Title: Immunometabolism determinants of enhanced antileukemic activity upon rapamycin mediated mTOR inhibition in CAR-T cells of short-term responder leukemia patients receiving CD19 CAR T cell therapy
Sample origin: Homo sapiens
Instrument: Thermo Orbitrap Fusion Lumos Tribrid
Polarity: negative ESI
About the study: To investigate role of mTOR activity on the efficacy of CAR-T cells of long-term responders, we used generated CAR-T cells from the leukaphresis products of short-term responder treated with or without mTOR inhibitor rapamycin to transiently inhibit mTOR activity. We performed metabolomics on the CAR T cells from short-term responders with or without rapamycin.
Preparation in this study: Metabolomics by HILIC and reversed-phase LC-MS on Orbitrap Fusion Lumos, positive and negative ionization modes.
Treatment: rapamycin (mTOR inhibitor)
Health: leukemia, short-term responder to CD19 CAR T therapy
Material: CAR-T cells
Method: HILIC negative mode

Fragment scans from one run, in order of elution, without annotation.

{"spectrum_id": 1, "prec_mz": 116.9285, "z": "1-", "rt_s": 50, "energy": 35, "peakList": [[100.9256, 100], [59.0136, 5]]}

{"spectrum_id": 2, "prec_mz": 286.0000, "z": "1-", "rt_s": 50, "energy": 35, "peakList": [[225.9781, 2], [201.9782, 3], [158.9388, 2], [142.9438, 3], [141.9571, 3], [116.9282, 3], [59.0136, 100]]}

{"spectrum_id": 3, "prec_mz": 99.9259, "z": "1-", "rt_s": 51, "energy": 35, "peakList": [[59.0136, 100]]}

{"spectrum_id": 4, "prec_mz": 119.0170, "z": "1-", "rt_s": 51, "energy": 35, "peakList": [[59.0135, 100]]}

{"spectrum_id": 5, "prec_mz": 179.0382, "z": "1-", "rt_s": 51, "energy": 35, "peakList": [[92.0265, 4], [59.0135, 100]]}

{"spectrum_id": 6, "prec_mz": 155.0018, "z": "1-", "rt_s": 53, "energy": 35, "peakList": [[59.0136, 100]]}

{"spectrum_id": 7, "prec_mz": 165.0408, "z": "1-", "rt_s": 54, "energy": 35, "peakList": [[165.0404, 13], [149.0092, 96], [121.0291, 19], [94.0294, 2], [93.0344, 5], [93.0011, 48], [92.0265, 9], [91.0218, 30], [77.0757, 2], [74.9905, 100], [68.9552, 2], [65.9983, 3], [59.9671, 5], [41.9982, 4]]}

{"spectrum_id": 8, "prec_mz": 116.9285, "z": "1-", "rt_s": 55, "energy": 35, "peakList": [[116.9282, 58], [99.9255, 100]]}

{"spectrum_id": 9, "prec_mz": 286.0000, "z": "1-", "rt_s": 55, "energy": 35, "peakList": [[201.9783, 2], [158.9388, 2], [142.9438, 3], [141.9571, 4], [116.9282, 3], [100.9333, 2], [59.0136, 100]]}

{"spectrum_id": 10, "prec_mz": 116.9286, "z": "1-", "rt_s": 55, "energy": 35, "peakList": [[100.9256, 100], [59.0136, 5]]}

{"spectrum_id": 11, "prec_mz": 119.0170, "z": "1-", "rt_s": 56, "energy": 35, "peakList": [[59.0136, 100]]}

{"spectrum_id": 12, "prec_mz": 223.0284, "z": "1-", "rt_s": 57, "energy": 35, "peakList": [[223.0280, 82], [206.9967, 6], [150.9886, 3], [149.0092, 45], [93.0011, 59], [74.9905, 100], [59.9670, 7], [59.0135, 7]]}

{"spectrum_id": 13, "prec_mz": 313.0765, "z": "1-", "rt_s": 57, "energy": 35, "peakList": [[93.0011, 12], [91.0218, 100], [74.9905, 20]]}

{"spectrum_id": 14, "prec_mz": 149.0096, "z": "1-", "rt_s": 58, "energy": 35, "peakList": [[149.0092, 67], [93.0011, 54], [74.9905, 100], [59.9670, 9]]}

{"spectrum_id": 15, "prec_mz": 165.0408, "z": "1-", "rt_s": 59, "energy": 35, "peakList": [[165.0407, 12], [149.0094, 100], [93.0011, 56], [91.0219, 27], [74.9906, 77], [73.0113, 3], [59.9670, 5]]}

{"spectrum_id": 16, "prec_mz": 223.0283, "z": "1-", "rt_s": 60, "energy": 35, "peakList": [[207.9965, 6], [151.9881, 2], [150.0086, 23], [149.0090, 19], [125.8995, 3], [123.9015, 4], [94.0043, 4], [94.0005, 19], [93.0009, 54], [75.9938, 9], [75.9900, 32], [74.9904, 100], [59.9669, 7], [59.0135, 3]]}

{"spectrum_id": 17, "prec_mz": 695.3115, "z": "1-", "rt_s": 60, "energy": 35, "peakList": [[689.4481, 7], [665.6895, 7], [655.3057, 14], [591.1805, 7], [536.3349, 8], [473.2836, 7], [447.1323, 8], [429.1948, 12], [418.8985, 7], [397.7949, 6], [335.4115, 9], [290.0994, 6], [205.1589, 9], [90.1224, 7], [78.9587, 100]]}

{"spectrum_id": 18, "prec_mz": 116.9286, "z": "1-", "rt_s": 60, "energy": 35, "peakList": [[116.9282, 55], [99.9255, 100]]}

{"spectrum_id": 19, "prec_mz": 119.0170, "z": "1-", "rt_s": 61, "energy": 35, "peakList": [[59.0136, 100]]}

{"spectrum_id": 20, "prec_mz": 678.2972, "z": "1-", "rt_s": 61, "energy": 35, "peakList": [[678.2965, 100], [634.3063, 21], [494.8608, 5], [473.2810, 6], [410.1737, 19], [380.1624, 13], [366.1834, 21], [356.3472, 4], [350.0456, 4], [347.0825, 4], [299.1631, 9], [296.1418, 62], [285.1259, 5], [205.1593, 28], [169.1008, 4], [163.1801, 4], [78.9588, 52], [74.9033, 4]]}

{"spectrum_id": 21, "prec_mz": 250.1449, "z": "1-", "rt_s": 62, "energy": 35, "peakList": [[250.1443, 100], [241.9906, 3], [217.9648, 2], [205.1227, 4], [172.1814, 3], [159.9985, 3], [130.9432, 3], [115.9697, 3], [112.9852, 3], [105.0106, 3], [93.9350, 3], [79.9571, 3], [78.9143, 2], [68.9955, 4], [45.9932, 4]]}

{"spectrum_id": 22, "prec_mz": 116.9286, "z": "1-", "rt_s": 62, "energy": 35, "peakList": [[100.9257, 100], [59.0136, 7]]}

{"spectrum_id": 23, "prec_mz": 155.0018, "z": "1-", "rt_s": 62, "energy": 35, "peakList": [[59.0135, 100]]}

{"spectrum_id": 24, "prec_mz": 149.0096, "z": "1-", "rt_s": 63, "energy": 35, "peakList": [[149.0092, 61], [136.9731, 3], [93.0011, 52], [74.9905, 100], [59.9670, 9], [59.0136, 3]]}

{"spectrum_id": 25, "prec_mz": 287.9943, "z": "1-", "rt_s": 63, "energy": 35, "peakList": [[227.9728, 2], [203.9727, 4], [143.9516, 4], [59.0136, 100]]}

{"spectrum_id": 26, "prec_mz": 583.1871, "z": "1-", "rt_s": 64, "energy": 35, "peakList": [[583.1855, 100], [541.1747, 3], [524.1940, 2], [522.4875, 3], [501.2737, 2], [447.1348, 3], [362.1594, 14], [361.1564, 79], [361.1305, 3], [340.3295, 4], [339.3260, 14], [335.0081, 3], [315.0628, 3], [283.2628, 5], [282.9940, 4], [280.2622, 3], [205.1589, 8], [173.0002, 10], [128.9539, 2], [99.1147, 2], [93.0343, 3], [78.9587, 35]]}

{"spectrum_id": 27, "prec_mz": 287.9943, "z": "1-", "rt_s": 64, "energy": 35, "peakList": [[144.9518, 3], [60.0169, 12], [59.0135, 100]]}

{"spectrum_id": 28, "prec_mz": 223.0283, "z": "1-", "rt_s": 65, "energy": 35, "peakList": [[207.9962, 5], [150.0087, 25], [149.0090, 21], [125.8994, 3], [123.9016, 3], [94.0043, 4], [94.0005, 17], [93.0009, 57], [75.9939, 8], [75.9900, 33], [74.9904, 100], [59.9669, 7], [59.0135, 2]]}

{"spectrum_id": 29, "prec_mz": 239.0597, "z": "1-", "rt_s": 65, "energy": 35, "peakList": [[224.0280, 100], [223.0277, 6], [207.9971, 3], [150.0087, 13], [149.0090, 14], [94.0005, 9], [93.0009, 28], [92.0250, 9], [92.0212, 21], [91.0217, 61], [75.9938, 6], [75.9900, 23], [74.9904, 79], [59.9669, 3], [59.0134, 3]]}

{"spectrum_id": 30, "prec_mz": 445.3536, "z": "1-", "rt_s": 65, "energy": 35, "peakList": [[178.0269, 3], [149.0004, 5], [78.9587, 6], [59.0135, 100]]}
